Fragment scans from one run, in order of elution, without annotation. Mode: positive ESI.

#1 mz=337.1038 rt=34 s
mass | 84.024 | 151.122 | 157.131 | 172.080 | 177.969 | 179.029 | 182.079 | 192.079 | 232.966 | 239.030 | 258.945 | 274.165 | 294.901 | 294.964 | 297.140 | 299.124 | 335.017 | 337.104
Intensity | 5 | 5 | 6 | 13 | 6 | 7 | 5 | 5 | 9 | 6 | 5 | 6 | 5 | 5 | 5 | 6 | 5 | 100

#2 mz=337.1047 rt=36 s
mass | 89.078 | 99.987 | 132.912 | 136.061 | 140.987 | 150.060 | 170.030 | 203.111 | 219.027 | 230.904 | 246.056 | 276.947 | 283.157 | 317.163 | 320.209 | 331.209 | 332.986 | 337.108
Intensity | 6 | 4 | 5 | 4 | 4 | 4 | 4 | 4 | 4 | 4 | 6 | 4 | 4 | 4 | 6 | 6 | 5 | 100

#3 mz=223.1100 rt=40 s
mass | 86.097 | 119.074 | 120.083 | 121.064 | 121.083 | 130.066 | 141.068 | 143.071 | 145.057 | 158.095 | 162.089 | 168.066 | 176.107 | 177.110 | 190.863 | 197.000 | 199.067 | 208.949
Intensity | 5 | 15 | 20 | 4 | 4 | 8 | 6 | 8 | 4 | 22 | 4 | 4 | 100 | 10 | 4 | 6 | 4 | 4

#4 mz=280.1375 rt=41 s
mass | 84.046 | 102.057 | 104.054 | 114.061 | 116.072 | 119.049 | 130.048 | 133.033 | 136.076 | 137.078 | 143.070 | 150.058 | 151.058 | 182.084 | 195.006 | 216.070 | 262.105 | 280.141
Intensity | 5 | 4 | 12 | 5 | 68 | 9 | 5 | 21 | 100 | 9 | 4 | 51 | 7 | 8 | 4 | 5 | 5 | 10

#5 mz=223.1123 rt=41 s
mass | 84.960 | 100.115 | 117.071 | 118.062 | 119.073 | 120.081 | 129.069 | 140.989 | 158.096 | 160.104 | 175.028 | 176.109 | 177.110 | 189.007 | 198.995 | 199.997 | 205.101 | 223.115
Intensity | 2 | 3 | 3 | 3 | 9 | 9 | 4 | 2 | 16 | 2 | 2 | 100 | 10 | 3 | 2 | 3 | 3 | 7

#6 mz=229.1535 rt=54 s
mass | 86.096 | 88.954 | 112.051 | 116.070 | 117.078 | 121.064 | 162.007 | 172.974 | 173.022 | 175.012 | 186.951 | 189.052 | 204.950 | 207.055 | 208.059 | 208.989 | 225.060 | 229.156
Intensity | 56 | 6 | 8 | 100 | 6 | 5 | 8 | 7 | 10 | 9 | 8 | 10 | 5 | 7 | 7 | 6 | 5 | 43

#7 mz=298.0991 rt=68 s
mass | 75.024 | 84.086 | 103.003 | 136.061 | 136.936 | 137.064 | 138.064 | 145.037 | 172.010 | 207.140 | 224.936 | 233.227 | 245.983 | 252.892 | 263.915 | 269.058 | 293.981 | 298.095
Intensity | 2 | 5 | 3 | 100 | 2 | 13 | 3 | 2 | 4 | 3 | 2 | 2 | 2 | 2 | 4 | 3 | 2 | 27

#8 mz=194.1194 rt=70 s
mass | 89.061 | 107.049 | 116.985 | 122.026 | 128.991 | 135.045 | 147.030 | 149.012 | 151.984 | 163.095 | 168.948 | 172.977 | 177.054 | 177.982 | 180.983 | 188.986 | 191.030 | 194.121
Intensity | 8 | 5 | 5 | 5 | 9 | 14 | 8 | 5 | 10 | 7 | 7 | 12 | 5 | 8 | 6 | 8 | 5 | 100

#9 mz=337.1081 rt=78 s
mass | 180.066 | 191.954 | 192.101 | 220.995 | 224.927 | 235.114 | 236.944 | 264.126 | 276.917 | 289.879 | 290.955 | 294.145 | 310.976 | 313.212 | 320.114 | 331.212 | 335.125 | 337.107
Intensity | 6 | 5 | 6 | 7 | 7 | 5 | 6 | 5 | 5 | 6 | 6 | 5 | 8 | 9 | 5 | 5 | 7 | 100

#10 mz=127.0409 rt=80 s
mass | 81.071 | 82.063 | 84.960 | 85.961 | 102.971 | 127.039
Intensity | 10 | 6 | 51 | 6 | 7 | 100

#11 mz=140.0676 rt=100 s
mass | 95.979 | 98.957 | 107.019 | 116.966 | 117.018 | 129.028 | 129.977 | 131.970 | 134.011 | 140.068
Intensity | 10 | 7 | 9 | 33 | 9 | 11 | 5 | 10 | 9 | 100

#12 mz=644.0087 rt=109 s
mass | 75.042 | 204.092 | 281.956 | 319.021 | 382.861 | 423.325 | 437.499 | 449.690 | 511.404 | 531.904 | 542.079 | 548.901 | 562.409 | 562.745 | 564.841 | 586.720 | 632.092 | 644.012
Intensity | 7 | 6 | 6 | 7 | 12 | 8 | 7 | 6 | 7 | 9 | 6 | 7 | 7 | 8 | 6 | 8 | 9 | 100

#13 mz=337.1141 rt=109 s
mass | 189.071 | 206.103 | 210.022 | 216.928 | 219.981 | 229.881 | 232.953 | 263.145 | 287.684 | 291.883 | 293.072 | 299.890 | 312.033 | 314.023 | 317.149 | 322.997 | 332.221 | 335.189
Intensity | 76 | 81 | 69 | 57 | 64 | 76 | 74 | 67 | 88 | 76 | 69 | 79 | 64 | 74 | 60 | 69 | 60 | 100

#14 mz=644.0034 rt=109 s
mass | 204.081 | 254.963 | 296.235 | 321.036 | 388.944 | 419.022 | 429.196 | 449.007 | 471.933 | 491.833 | 498.154 | 532.518 | 533.659 | 550.468 | 555.478 | 565.252 | 613.965 | 644.010
Intensity | 8 | 11 | 6 | 6 | 7 | 8 | 6 | 8 | 8 | 6 | 7 | 7 | 6 | 8 | 6 | 7 | 8 | 100

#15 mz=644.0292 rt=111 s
mass | 153.099 | 167.112 | 279.031 | 306.908 | 347.965 | 356.059 | 371.100 | 402.214 | 413.915 | 420.994 | 436.959 | 455.918 | 472.554 | 491.846 | 493.993 | 524.894 | 541.313 | 580.314
Intensity | 65 | 75 | 68 | 68 | 75 | 63 | 60 | 73 | 90 | 70 | 90 | 70 | 63 | 78 | 93 | 63 | 80 | 100

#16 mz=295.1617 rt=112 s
mass | 105.019 | 119.049 | 132.096 | 136.075 | 143.120 | 159.098 | 196.011 | 198.946 | 201.125 | 213.074 | 236.285 | 241.139 | 245.962 | 251.920 | 253.000 | 258.917 | 283.100 | 295.159
Intensity | 8 | 12 | 9 | 100 | 6 | 10 | 7 | 8 | 8 | 7 | 6 | 6 | 7 | 7 | 7 | 6 | 6 | 18

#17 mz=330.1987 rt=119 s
mass | 84.082 | 86.096 | 110.073 | 149.060 | 150.072 | 154.022 | 156.075 | 168.156 | 173.130 | 183.149 | 211.143 | 269.932 | 274.161 | 277.152 | 295.176 | 305.137 | 312.191 | 330.199
Intensity | 18 | 84 | 46 | 26 | 19 | 20 | 62 | 20 | 20 | 100 | 40 | 19 | 51 | 34 | 22 | 20 | 27 | 56

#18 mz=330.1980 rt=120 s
mass | 86.098 | 110.081 | 120.083 | 126.056 | 149.060 | 156.075 | 183.149 | 211.146 | 218.944 | 246.036 | 274.161 | 287.102 | 294.168 | 297.190 | 308.089 | 312.151 | 328.188 | 330.201
Intensity | 100 | 18 | 27 | 71 | 44 | 94 | 45 | 62 | 24 | 19 | 39 | 21 | 34 | 18 | 19 | 19 | 19 | 76

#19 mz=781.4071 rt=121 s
mass | 141.106 | 171.115 | 181.099 | 187.109 | 199.111 | 204.085 | 258.147 | 298.190 | 323.180 | 326.175 | 355.189 | 366.138 | 367.198 | 553.294 | 595.309 | 632.529 | 764.393 | 781.409
Intensity | 7 | 22 | 15 | 61 | 18 | 8 | 10 | 8 | 7 | 8 | 24 | 12 | 11 | 17 | 19 | 7 | 9 | 100

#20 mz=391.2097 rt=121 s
mass | 117.064 | 130.064 | 133.059 | 141.099 | 170.034 | 171.116 | 181.096 | 187.108 | 199.108 | 201.120 | 223.009 | 227.091 | 262.046 | 284.969 | 320.380 | 326.991 | 369.897 | 389.208
Intensity | 10 | 10 | 9 | 12 | 9 | 11 | 18 | 100 | 20 | 16 | 10 | 9 | 9 | 10 | 10 | 15 | 9 | 12

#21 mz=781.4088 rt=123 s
mass | 129.054 | 138.057 | 157.046 | 181.097 | 187.109 | 199.115 | 204.088 | 326.176 | 355.204 | 357.702 | 367.208 | 409.199 | 470.552 | 553.306 | 554.307 | 582.607 | 644.016 | 781.407
Intensity | 11 | 13 | 10 | 14 | 39 | 10 | 13 | 12 | 16 | 10 | 26 | 15 | 9 | 13 | 13 | 10 | 15 | 100

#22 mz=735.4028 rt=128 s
mass | 138.051 | 139.062 | 266.151 | 266.194 | 274.147 | 311.278 | 323.011 | 343.009 | 371.187 | 372.197 | 392.858 | 450.150 | 461.777 | 470.123 | 610.505 | 657.471 | 733.306 | 735.400
Intensity | 15 | 10 | 39 | 9 | 17 | 10 | 10 | 11 | 56 | 11 | 12 | 12 | 10 | 15 | 9 | 9 | 12 | 100

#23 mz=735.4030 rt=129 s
mass | 141.102 | 169.096 | 171.114 | 177.084 | 195.112 | 266.151 | 267.158 | 274.139 | 295.180 | 313.090 | 371.194 | 372.194 | 470.043 | 600.354 | 603.115 | 649.171 | 664.358 | 735.408
Intensity | 10 | 14 | 10 | 10 | 13 | 11 | 6 | 22 | 7 | 7 | 65 | 16 | 6 | 7 | 6 | 6 | 10 | 100

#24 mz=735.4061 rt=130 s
mass | 126.055 | 169.098 | 169.135 | 171.112 | 197.092 | 266.151 | 274.138 | 294.184 | 365.215 | 371.191 | 372.192 | 462.273 | 527.954 | 569.232 | 596.321 | 622.033 | 664.365 | 735.406
Intensity | 5 | 31 | 11 | 5 | 5 | 7 | 13 | 4 | 12 | 52 | 9 | 6 | 4 | 5 | 6 | 4 | 6 | 100

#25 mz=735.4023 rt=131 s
mass | 126.058 | 169.100 | 177.086 | 195.114 | 199.106 | 264.122 | 266.138 | 268.158 | 274.142 | 294.183 | 317.178 | 365.214 | 371.193 | 372.197 | 373.199 | 656.239 | 664.363 | 735.408
Intensity | 6 | 15 | 5 | 12 | 4 | 4 | 9 | 6 | 19 | 9 | 5 | 12 | 85 | 15 | 6 | 4 | 10 | 100

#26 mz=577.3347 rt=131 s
mass | 86.090 | 126.060 | 141.099 | 169.095 | 170.100 | 195.116 | 197.136 | 213.124 | 227.059 | 266.149 | 294.189 | 295.185 | 338.227 | 365.137 | 365.219 | 385.354 | 506.296 | 577.333
Intensity | 6 | 6 | 15 | 38 | 19 | 7 | 6 | 83 | 6 | 31 | 6 | 8 | 9 | 7 | 17 | 7 | 9 | 100

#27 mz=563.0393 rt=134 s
mass | 195.111 | 217.125 | 271.033 | 293.015 | 294.016 | 295.013 | 310.965 | 311.022 | 335.048 | 344.998 | 363.012 | 406.021 | 430.759 | 431.170 | 441.803 | 477.965 | 511.180 | 514.937
Intensity | 3 | 3 | 11 | 100 | 10 | 11 | 4 | 10 | 3 | 5 | 6 | 2 | 3 | 3 | 3 | 3 | 3 | 3

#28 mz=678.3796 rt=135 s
mass | 141.099 | 169.098 | 169.133 | 170.099 | 195.116 | 217.119 | 266.147 | 267.189 | 271.034 | 314.172 | 315.174 | 337.213 | 363.012 | 365.219 | 534.977 | 546.194 | 547.511 | 678.381
Intensity | 18 | 19 | 13 | 10 | 8 | 26 | 16 | 11 | 12 | 92 | 30 | 8 | 7 | 8 | 10 | 7 | 6 | 100

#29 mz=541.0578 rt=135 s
mass | 156.014 | 158.004 | 178.975 | 270.122 | 271.033 | 272.033 | 274.003 | 288.047 | 300.155 | 346.057 | 351.803 | 363.025 | 400.062 | 413.313 | 454.964 | 483.104 | 501.722 | 538.052
Intensity | 65 | 8 | 7 | 10 | 100 | 16 | 10 | 8 | 9 | 10 | 7 | 10 | 8 | 9 | 9 | 7 | 8 | 10

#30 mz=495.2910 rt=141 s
mass | 171.890 | 173.092 | 174.057 | 202.119 | 213.085 | 225.087 | 253.084 | 261.064 | 299.157 | 314.175 | 365.126 | 411.081 | 412.187 | 435.419 | 466.270 | 493.273 | 493.494 | 495.298
Intensity | 10 | 11 | 13 | 9 | 16 | 10 | 12 | 9 | 12 | 18 | 9 | 10 | 10 | 9 | 9 | 23 | 10 | 100

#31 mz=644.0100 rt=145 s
mass | 110.070 | 138.055 | 140.069 | 150.091 | 203.108 | 244.081 | 299.096 | 308.026 | 400.374 | 442.110 | 486.763 | 530.405 | 535.834 | 544.080 | 598.814 | 624.173 | 634.277 | 644.011
Intensity | 9 | 19 | 9 | 12 | 10 | 9 | 9 | 12 | 12 | 11 | 12 | 10 | 10 | 10 | 10 | 10 | 14 | 100

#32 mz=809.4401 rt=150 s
mass | 171.117 | 172.125 | 199.109 | 215.138 | 292.132 | 322.749 | 367.203 | 548.992 | 572.513 | 581.319 | 582.333 | 595.305 | 608.638 | 639.509 | 652.290 | 676.155 | 700.806 | 809.442
Intensity | 9 | 4 | 7 | 40 | 5 | 5 | 10 | 5 | 4 | 5 | 5 | 11 | 4 | 5 | 5 | 4 | 5 | 100

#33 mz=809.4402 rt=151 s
mass | 126.053 | 150.048 | 169.098 | 171.114 | 181.094 | 199.109 | 215.140 | 229.119 | 326.174 | 367.197 | 382.206 | 383.229 | 384.233 | 581.317 | 582.332 | 595.310 | 724.369 | 809.442
Intensity | 6 | 5 | 8 | 5 | 7 | 10 | 47 | 9 | 6 | 9 | 6 | 13 | 7 | 7 | 6 | 7 | 5 | 100

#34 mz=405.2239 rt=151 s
mass | 86.101 | 156.037 | 171.116 | 181.095 | 188.115 | 199.110 | 201.120 | 209.090 | 215.139 | 229.121 | 278.148 | 280.946 | 282.036 | 334.092 | 355.688 | 367.213 | 368.204 | 386.156
Intensity | 16 | 9 | 16 | 10 | 9 | 11 | 20 | 15 | 100 | 26 | 32 | 10 | 15 | 13 | 14 | 17 | 17 | 10

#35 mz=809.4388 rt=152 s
mass | 144.064 | 171.111 | 181.097 | 199.110 | 215.139 | 216.144 | 349.177 | 367.194 | 368.203 | 383.224 | 384.196 | 441.001 | 484.088 | 493.175 | 493.935 | 526.268 | 582.345 | 809.440
Intensity | 11 | 19 | 11 | 23 | 38 | 16 | 8 | 24 | 11 | 30 | 8 | 8 | 10 | 8 | 8 | 10 | 12 | 100

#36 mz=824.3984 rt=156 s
mass | 138.054 | 168.064 | 204.086 | 205.092 | 213.127 | 242.113 | 295.126 | 366.140 | 425.282 | 512.188 | 513.202 | 545.294 | 591.887 | 602.407 | 670.336 | 697.740 | 752.370 | 772.462
Intensity | 47 | 32 | 100 | 12 | 11 | 11 | 12 | 85 | 12 | 25 | 12 | 32 | 12 | 11 | 13 | 15 | 13 | 18

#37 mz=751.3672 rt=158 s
mass | 138.058 | 168.066 | 169.067 | 181.095 | 186.080 | 199.182 | 204.089 | 205.093 | 366.139 | 367.143 | 413.914 | 524.349 | 545.289 | 550.013 | 589.330 | 605.780 | 638.133 | 731.272
Intensity | 67 | 44 | 15 | 19 | 36 | 19 | 85 | 22 | 100 | 30 | 11 | 13 | 61 | 10 | 15 | 13 | 16 | 20

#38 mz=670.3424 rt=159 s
mass | 126.054 | 168.067 | 171.118 | 186.081 | 204.087 | 357.145 | 360.954 | 372.684 | 444.326 | 466.171 | 482.224 | 517.656 | 545.298 | 561.434 | 610.512 | 622.028 | 636.974 | 667.628
Intensity | 25 | 21 | 12 | 23 | 100 | 7 | 9 | 7 | 7 | 7 | 6 | 7 | 11 | 7 | 8 | 7 | 7 | 9

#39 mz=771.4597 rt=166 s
mass | 147.052 | 200.126 | 205.088 | 312.191 | 433.978 | 449.090 | 451.074 | 463.343 | 473.058 | 496.964 | 539.393 | 545.290 | 546.307 | 575.829 | 645.020 | 723.842 | 730.965 | 771.466
Intensity | 11 | 13 | 10 | 25 | 12 | 12 | 10 | 10 | 11 | 16 | 10 | 55 | 27 | 13 | 14 | 11 | 13 | 100

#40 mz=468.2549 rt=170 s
mass | 121.089 | 130.085 | 147.044 | 148.049 | 177.020 | 177.056 | 204.106 | 213.127 | 278.972 | 292.201 | 297.933 | 322.224 | 323.217 | 378.377 | 417.288 | 432.456 | 440.237 | 468.252
Intensity | 11 | 8 | 21 | 8 | 9 | 40 | 15 | 13 | 8 | 26 | 8 | 11 | 11 | 9 | 10 | 8 | 10 | 100

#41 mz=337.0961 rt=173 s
mass | 84.081 | 134.097 | 158.104 | 165.079 | 177.112 | 246.940 | 263.122 | 273.144 | 281.964 | 293.059 | 293.878 | 295.124 | 312.910 | 319.168 | 329.983 | 331.239 | 335.125 | 335.192
Intensity | 73 | 55 | 61 | 57 | 84 | 53 | 57 | 65 | 51 | 80 | 55 | 51 | 57 | 100 | 73 | 80 | 71 | 69

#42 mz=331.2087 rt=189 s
mass | 118.088 | 134.999 | 145.031 | 149.015 | 149.061 | 155.073 | 160.125 | 182.045 | 192.895 | 226.954 | 232.851 | 248.237 | 255.011 | 257.069 | 305.989 | 316.347 | 329.191 | 331.207
Intensity | 6 | 7 | 6 | 8 | 29 | 5 | 6 | 7 | 5 | 6 | 6 | 5 | 5 | 6 | 6 | 7 | 17 | 100

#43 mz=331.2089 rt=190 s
mass | 95.083 | 115.117 | 132.966 | 149.060 | 150.063 | 234.112 | 236.028 | 248.050 | 274.996 | 294.681 | 298.921 | 301.990 | 302.283 | 314.078 | 316.902 | 325.065 | 329.175 | 331.209
Intensity | 9 | 7 | 7 | 7 | 7 | 7 | 9 | 7 | 11 | 7 | 7 | 7 | 10 | 8 | 8 | 13 | 9 | 100

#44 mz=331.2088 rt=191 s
mass | 84.079 | 85.029 | 115.077 | 129.103 | 154.992 | 176.985 | 203.073 | 216.026 | 230.168 | 257.058 | 275.109 | 284.143 | 308.965 | 314.140 | 321.996 | 328.183 | 329.195 | 331.207
Intensity | 9 | 9 | 8 | 9 | 10 | 8 | 8 | 10 | 8 | 8 | 10 | 8 | 13 | 8 | 13 | 12 | 17 | 100

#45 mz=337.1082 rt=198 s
mass | 173.130 | 225.946 | 240.855 | 245.884 | 259.974 | 267.071 | 276.093 | 278.127 | 282.965 | 302.022 | 303.133 | 315.012 | 317.063 | 331.221 | 331.914 | 335.160 | 335.233 | 337.106
Intensity | 4 | 4 | 4 | 4 | 6 | 5 | 6 | 6 | 5 | 5 | 5 | 5 | 5 | 13 | 7 | 4 | 7 | 100

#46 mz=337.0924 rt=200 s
mass | 85.102 | 167.929 | 178.890 | 209.003 | 216.989 | 217.063 | 228.066 | 238.945 | 252.033 | 254.268 | 258.058 | 269.062 | 276.098 | 276.692 | 281.092 | 307.906 | 327.385 | 335.179
Intensity | 56 | 100 | 63 | 58 | 60 | 79 | 53 | 56 | 53 | 74 | 98 | 53 | 65 | 60 | 88 | 70 | 65 | 70

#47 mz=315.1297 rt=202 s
mass | 98.981 | 121.067 | 131.002 | 134.054 | 149.060 | 150.068 | 217.914 | 232.929 | 232.980 | 235.908 | 245.066 | 272.997 | 274.072 | 276.111 | 279.019 | 294.108 | 302.013 | 309.051
Intensity | 6 | 9 | 6 | 10 | 100 | 15 | 11 | 7 | 8 | 8 | 7 | 13 | 8 | 8 | 8 | 8 | 13 | 10

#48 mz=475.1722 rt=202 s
mass | 120.081 | 136.015 | 155.082 | 155.933 | 169.103 | 217.025 | 247.948 | 279.056 | 299.137 | 300.140 | 301.938 | 308.079 | 371.218 | 391.938 | 397.815 | 427.032 | 457.167 | 475.173
Intensity | 6 | 6 | 7 | 8 | 6 | 7 | 7 | 7 | 100 | 12 | 6 | 8 | 7 | 10 | 8 | 8 | 9 | 52

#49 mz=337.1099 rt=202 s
mass | 85.101 | 91.055 | 157.024 | 160.133 | 188.920 | 191.095 | 194.880 | 206.998 | 276.108 | 279.988 | 286.085 | 292.918 | 302.987 | 316.908 | 321.218 | 330.227 | 335.166 | 337.105
Intensity | 7 | 7 | 7 | 9 | 6 | 8 | 6 | 6 | 6 | 6 | 9 | 13 | 6 | 8 | 6 | 6 | 7 | 100

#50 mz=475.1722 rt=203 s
mass | 124.082 | 170.078 | 192.996 | 258.102 | 258.136 | 271.149 | 281.893 | 284.117 | 284.136 | 299.139 | 300.141 | 302.001 | 337.839 | 354.952 | 395.469 | 402.429 | 452.721 | 475.174
Intensity | 7 | 7 | 8 | 7 | 7 | 13 | 7 | 8 | 6 | 100 | 17 | 11 | 8 | 7 | 8 | 7 | 8 | 50

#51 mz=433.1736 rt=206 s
mass | 114.919 | 157.014 | 227.036 | 244.978 | 249.011 | 251.109 | 268.026 | 272.171 | 279.139 | 345.021 | 373.064 | 395.038 | 398.093 | 409.054 | 410.477 | 414.689 | 431.204 | 433.170
Intensity | 8 | 9 | 10 | 10 | 8 | 11 | 8 | 9 | 9 | 9 | 8 | 8 | 12 | 9 | 9 | 10 | 10 | 100

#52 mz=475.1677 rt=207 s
mass | 142.028 | 168.953 | 186.074 | 202.056 | 255.117 | 269.057 | 299.097 | 299.140 | 300.141 | 313.021 | 334.972 | 409.234 | 410.189 | 415.023 | 428.659 | 430.891 | 444.065 | 475.170
Intensity | 8 | 9 | 8 | 10 | 14 | 10 | 10 | 100 | 16 | 12 | 8 | 8 | 9 | 9 | 9 | 13 | 8 | 28

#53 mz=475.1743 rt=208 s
mass | 89.055 | 176.121 | 181.098 | 211.087 | 288.956 | 298.128 | 298.317 | 299.140 | 300.146 | 329.239 | 337.945 | 369.135 | 406.682 | 407.027 | 412.059 | 413.233 | 417.013 | 460.196
Intensity | 8 | 7 | 8 | 8 | 7 | 7 | 10 | 100 | 11 | 7 | 7 | 7 | 7 | 8 | 8 | 8 | 9 | 7

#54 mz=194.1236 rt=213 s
mass | 97.026 | 135.010 | 135.045 | 150.011 | 158.025 | 159.970 | 170.972 | 171.044 | 185.012 | 189.022 | 190.988
Intensity | 15 | 18 | 100 | 17 | 21 | 20 | 18 | 19 | 12 | 27 | 12

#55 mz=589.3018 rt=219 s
mass | 137.843 | 164.070 | 211.124 | 225.140 | 269.132 | 283.148 | 343.165 | 344.171 | 385.004 | 456.007 | 464.214 | 465.228 | 466.223 | 467.242 | 535.097 | 547.251 | 587.285 | 589.298
Intensity | 3 | 7 | 6 | 4 | 4 | 3 | 100 | 30 | 2 | 2 | 7 | 6 | 5 | 7 | 2 | 2 | 6 | 65

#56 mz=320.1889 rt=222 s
mass | 85.028 | 97.106 | 120.049 | 151.981 | 207.025 | 244.089 | 258.142 | 258.905 | 259.914 | 260.003 | 262.907 | 279.010 | 283.990 | 288.699 | 296.105 | 312.705 | 318.167 | 320.190
Intensity | 21 | 9 | 8 | 7 | 11 | 8 | 8 | 7 | 7 | 8 | 8 | 9 | 7 | 8 | 10 | 7 | 17 | 100

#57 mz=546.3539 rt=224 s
mass | 85.027 | 156.078 | 186.090 | 254.858 | 337.018 | 337.256 | 339.044 | 408.031 | 417.006 | 448.087 | 463.068 | 481.195 | 492.326 | 500.503 | 523.920 | 542.952 | 543.322 | 546.351
Intensity | 10 | 15 | 10 | 10 | 11 | 10 | 11 | 9 | 12 | 13 | 11 | 11 | 12 | 12 | 9 | 11 | 10 | 100

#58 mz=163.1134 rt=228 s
mass | 120.035 | 123.027 | 128.054 | 129.033 | 129.049 | 130.975 | 131.023 | 132.054 | 137.054 | 138.995 | 139.987 | 140.034 | 140.057 | 140.075 | 149.069 | 150.063 | 151.069 | 160.069
Intensity | 30 | 36 | 26 | 22 | 20 | 21 | 21 | 42 | 23 | 34 | 31 | 20 | 25 | 29 | 100 | 21 | 45 | 33

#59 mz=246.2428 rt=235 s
mass | 85.027 | 89.057 | 112.058 | 148.963 | 151.997 | 172.113 | 195.019 | 198.949 | 205.967 | 211.953 | 219.966 | 223.006 | 223.027 | 223.956 | 230.951 | 236.128 | 237.026 | 246.245
Intensity | 7 | 9 | 14 | 13 | 9 | 10 | 15 | 12 | 10 | 10 | 13 | 8 | 8 | 11 | 10 | 9 | 8 | 100

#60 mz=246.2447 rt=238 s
mass | 106.086 | 124.088 | 140.978 | 145.099 | 152.200 | 176.095 | 190.935 | 201.124 | 204.037 | 220.977 | 227.185 | 228.236 | 229.237 | 232.975 | 235.003 | 239.939 | 244.210 | 246.244
Intensity | 11 | 2 | 2 | 4 | 3 | 2 | 2 | 4 | 2 | 2 | 9 | 11 | 2 | 3 | 5 | 3 | 3 | 100

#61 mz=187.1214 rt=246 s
mass | 107.088 | 116.998 | 118.000 | 118.966 | 125.961 | 126.997 | 136.951 | 141.959 | 145.103 | 145.932 | 163.008 | 163.029 | 163.944 | 164.024 | 181.125 | 181.949 | 184.037 | 187.120
Intensity | 5 | 5 | 5 | 5 | 5 | 8 | 8 | 7 | 5 | 6 | 6 | 6 | 8 | 6 | 5 | 9 | 7 | 100

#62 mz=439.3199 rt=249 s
mass | 133.028 | 141.068 | 143.084 | 162.912 | 177.056 | 188.971 | 195.002 | 239.027 | 242.975 | 307.092 | 308.074 | 313.166 | 317.144 | 367.306 | 383.300 | 398.178 | 437.292 | 439.320
Intensity | 12 | 14 | 41 | 11 | 52 | 14 | 12 | 9 | 10 | 9 | 23 | 10 | 22 | 11 | 10 | 11 | 12 | 100

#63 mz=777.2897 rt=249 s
mass | 157.082 | 163.073 | 284.955 | 299.103 | 299.140 | 301.164 | 369.159 | 383.290 | 431.801 | 439.181 | 475.172 | 526.893 | 532.080 | 582.158 | 602.273 | 625.097 | 629.413 | 688.640
Intensity | 9 | 9 | 11 | 10 | 100 | 10 | 9 | 12 | 10 | 10 | 33 | 10 | 9 | 9 | 11 | 11 | 10 | 13

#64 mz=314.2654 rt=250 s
mass | 82.988 | 85.031 | 114.130 | 149.061 | 189.179 | 217.040 | 227.117 | 253.145 | 255.161 | 261.991 | 266.054 | 277.899 | 299.201 | 301.088 | 310.925 | 312.129 | 312.219 | 312.265
Intensity | 9 | 17 | 100 | 36 | 9 | 13 | 9 | 20 | 9 | 9 | 10 | 10 | 10 | 9 | 12 | 9 | 14 | 12

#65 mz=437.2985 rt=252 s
mass | 95.061 | 123.055 | 137.136 | 141.068 | 143.080 | 289.840 | 326.109 | 351.041 | 356.186 | 368.097 | 368.884 | 369.829 | 372.096 | 377.858 | 389.068 | 391.814 | 417.283 | 437.300
Intensity | 8 | 9 | 8 | 30 | 13 | 12 | 8 | 10 | 11 | 13 | 8 | 8 | 8 | 8 | 8 | 8 | 11 | 100

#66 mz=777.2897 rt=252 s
mass | 120.081 | 164.078 | 284.123 | 299.137 | 300.146 | 303.130 | 433.708 | 475.172 | 476.180 | 479.171 | 494.997 | 520.984 | 548.006 | 601.271 | 648.884 | 676.997 | 693.790 | 710.269
Intensity | 12 | 10 | 20 | 100 | 15 | 19 | 11 | 23 | 12 | 11 | 11 | 11 | 13 | 29 | 13 | 11 | 10 | 11

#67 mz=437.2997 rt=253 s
mass | 97.103 | 141.067 | 175.149 | 211.972 | 213.994 | 216.102 | 225.952 | 237.116 | 243.049 | 251.009 | 289.140 | 304.125 | 357.243 | 375.127 | 382.076 | 386.902 | 408.059 | 437.299
Intensity | 6 | 28 | 8 | 9 | 6 | 9 | 7 | 11 | 7 | 8 | 7 | 10 | 6 | 6 | 9 | 8 | 6 | 100

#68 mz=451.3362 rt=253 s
mass | 121.098 | 154.096 | 175.092 | 226.998 | 238.965 | 259.142 | 266.879 | 277.107 | 294.961 | 322.818 | 343.939 | 363.017 | 388.054 | 391.293 | 425.339 | 432.326 | 433.316 | 451.335
Intensity | 10 | 36 | 8 | 10 | 8 | 11 | 10 | 10 | 9 | 9 | 9 | 10 | 9 | 15 | 9 | 9 | 14 | 100

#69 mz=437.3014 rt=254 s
mass | 120.090 | 141.066 | 142.030 | 191.141 | 255.219 | 272.201 | 281.898 | 295.251 | 360.178 | 374.135 | 382.170 | 391.305 | 393.693 | 399.080 | 415.042 | 419.279 | 435.292 | 437.300
Intensity | 6 | 30 | 5 | 6 | 5 | 6 | 5 | 5 | 7 | 5 | 5 | 7 | 5 | 5 | 6 | 6 | 10 | 100

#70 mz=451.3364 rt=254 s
mass | 139.116 | 147.035 | 154.098 | 155.087 | 159.071 | 165.125 | 209.022 | 229.145 | 257.077 | 270.815 | 289.107 | 321.115 | 331.218 | 340.976 | 341.242 | 361.975 | 448.005 | 451.337
Intensity | 15 | 20 | 48 | 18 | 16 | 16 | 15 | 15 | 15 | 15 | 28 | 15 | 17 | 18 | 17 | 16 | 17 | 100

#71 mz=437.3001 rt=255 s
mass | 123.053 | 141.065 | 196.901 | 200.055 | 200.094 | 208.941 | 248.125 | 257.975 | 294.961 | 298.102 | 331.114 | 355.118 | 390.122 | 393.078 | 396.050 | 398.993 | 428.187 | 437.304
Intensity | 12 | 36 | 9 | 8 | 8 | 8 | 9 | 8 | 8 | 8 | 8 | 8 | 8 | 8 | 11 | 7 | 8 | 100

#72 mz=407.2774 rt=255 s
mass | 197.134 | 197.953 | 213.162 | 243.138 | 244.135 | 245.153 | 307.183 | 307.248 | 309.256 | 330.966 | 336.243 | 339.220 | 353.248 | 354.253 | 371.261 | 375.050 | 389.273 | 407.272
Intensity | 13 | 9 | 21 | 30 | 15 | 15 | 10 | 14 | 10 | 10 | 10 | 12 | 100 | 13 | 30 | 11 | 28 | 15

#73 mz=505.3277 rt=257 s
mass | 135.067 | 139.041 | 162.106 | 195.143 | 214.997 | 243.028 | 257.117 | 275.980 | 290.101 | 294.913 | 359.225 | 394.377 | 418.008 | 421.855 | 438.173 | 466.028 | 476.128 | 505.328
Intensity | 9 | 7 | 6 | 6 | 8 | 6 | 6 | 6 | 11 | 7 | 6 | 6 | 7 | 6 | 8 | 7 | 7 | 100

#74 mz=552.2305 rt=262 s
mass | 285.111 | 349.058 | 395.226 | 396.239 | 413.238 | 414.236 | 431.246 | 432.250 | 457.840 | 493.194 | 494.199 | 511.204 | 512.212 | 529.214 | 529.606 | 530.212 | 531.221 | 535.071
Intensity | 8 | 12 | 44 | 13 | 58 | 20 | 13 | 19 | 8 | 22 | 13 | 24 | 17 | 100 | 8 | 34 | 15 | 11

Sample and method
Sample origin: Homo sapiens
MS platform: impact
Sample: extract: ethanol-water (9:1); method: C18 reverse phase, ESI positive, Maxis Impact HD; clinical group: healthy; material: feces; time: day 18
Study: Malawi Legume Study
